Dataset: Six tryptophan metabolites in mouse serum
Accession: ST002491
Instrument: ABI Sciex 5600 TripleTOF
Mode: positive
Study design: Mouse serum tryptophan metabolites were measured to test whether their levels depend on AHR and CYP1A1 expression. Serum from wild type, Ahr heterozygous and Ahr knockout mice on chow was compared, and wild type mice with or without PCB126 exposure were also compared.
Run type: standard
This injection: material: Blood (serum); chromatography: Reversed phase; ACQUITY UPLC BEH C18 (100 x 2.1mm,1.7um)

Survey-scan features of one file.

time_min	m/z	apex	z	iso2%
13.74	753.557	1.1e3	-	-
13.74	348.200	1.0e3	-	-
13.74	85.940	9.4e2	-	-
13.74	60.044	7.4e2	-	-
13.78	84.995	9.1e2	-	-
13.82	363.158	1.2e3	-	-
13.82	418.250	9.5e2	-	-
13.82	193.158	8.8e2	-	-
13.82	423.776	8.5e2	-	-
13.86	740.513	9.8e2	-	-
13.86	838.505	9.4e2	-	-
13.86	443.334	8.7e2	-	-
13.90	476.306	1.2e3	-	-
13.90	700.527	1.2e3	-	-
13.90	868.606	8.6e2	-	-
13.94	821.536	1.1e3	-	-
13.94	833.531	1.1e3	-	-
13.98	422.255	8.9e2	-	-
13.98	409.750	8.1e2	-	-
14.02	805.055	1.1e3	-	-
14.02	842.524	8.1e2	-	-
14.06	875.578	1.3e3	-	-
14.06	391.778	1.0e3	-	-
14.06	892.591	1.0e3	-	-
14.06	331.205	1.0e3	-	-
14.06	441.208	9.4e2	-	-
14.06	787.541	9.1e2	-	-
14.06	480.333	8.5e2	-	-
14.06	341.174	6.6e2	-	-
14.10	767.579	1.0e3	-	-
14.10	480.280	9.3e2	-	-
14.14	775.552	1.1e3	-	-
14.14	813.612	9.6e2	-	-
14.18	865.496	1.0e3	-	-
14.18	363.162	1.0e3	-	-
14.18	424.272	1.0e3	-	-
14.18	400.273	9.3e2	-	-
14.18	792.060	9.1e2	-	-
14.18	436.254	7.9e2	-	-
14.22	788.529	1.0e3	-	-
14.22	609.391	1.0e3	-	-
14.22	834.541	9.4e2	-	-
14.22	702.540	8.3e2	-	-
14.26	754.572	1.2e3	-	-
14.26	736.582	9.9e2	-	-
14.26	690.438	6.4e2	-	-
14.30	866.522	1.2e3	-	-
14.30	879.538	1.1e3	1	-
14.30	748.585	9.7e2	-	-
14.30	908.590	9.2e2	-	-
14.30	412.773	8.7e2	-	-
14.30	319.161	7.3e2	-	-
14.34	765.530	1.2e3	-	-
14.34	869.541	8.2e2	-	-
14.34	228.198	6.8e2	-	-
14.34	634.412	6.4e2	-	-
14.34	944.542	6.1e2	-	-
14.34	331.210	5.7e2	-	-
14.38	650.438	1.2e3	-	-
14.38	849.552	1.1e3	-	-
14.38	732.447	1.0e3	-	-
14.38	904.554	8.1e2	-	-
14.38	385.166	8.0e2	-	-
14.38	790.050	7.6e2	-	-
14.38	652.418	7.5e2	-	-
14.41	878.542	1.3e3	-	-
14.41	892.542	1.2e3	-	-
14.41	499.313	1.2e3	-	-
14.41	396.334	1.1e3	-	-
14.41	484.385	1.0e3	-	-
14.41	877.476	8.7e2	-	-
14.41	705.454	8.6e2	-	-
14.41	887.512	8.3e2	-	-
14.41	842.578	8.3e2	-	-
14.41	994.548	7.6e2	-	-
14.41	797.652	6.8e2	-	-
14.41	906.494	6.8e2	-	-
14.41	899.579	6.4e2	-	-
14.41	784.072	5.8e2	-	-
14.45	825.575	1.2e3	-	-
14.45	867.529	1.0e3	-	-
14.45	805.492	9.6e2	-	-
14.45	768.478	9.3e2	-	-
14.45	806.009	7.5e2	-	-
14.45	758.159	5.5e2	-	-
14.49	395.222	1.1e3	-	-
14.49	838.055	1.0e3	-	-
14.49	716.437	9.9e2	-	-
14.49	419.256	9.3e2	-	-
14.49	625.521	7.1e2	-	-
14.49	635.414	3.8e2	-	-
14.53	795.065	1.1e3	-	-
14.53	301.141	1.1e3	-	-
14.53	750.596	1.1e3	-	-
14.53	527.401	5.4e2	-	-
14.57	788.543	1.2e3	-	-
14.57	898.573	1.1e3	-	-
14.57	782.094	1.1e3	-	-
14.57	362.172	6.5e2	-	-
14.57	422.756	6.0e2	-	-
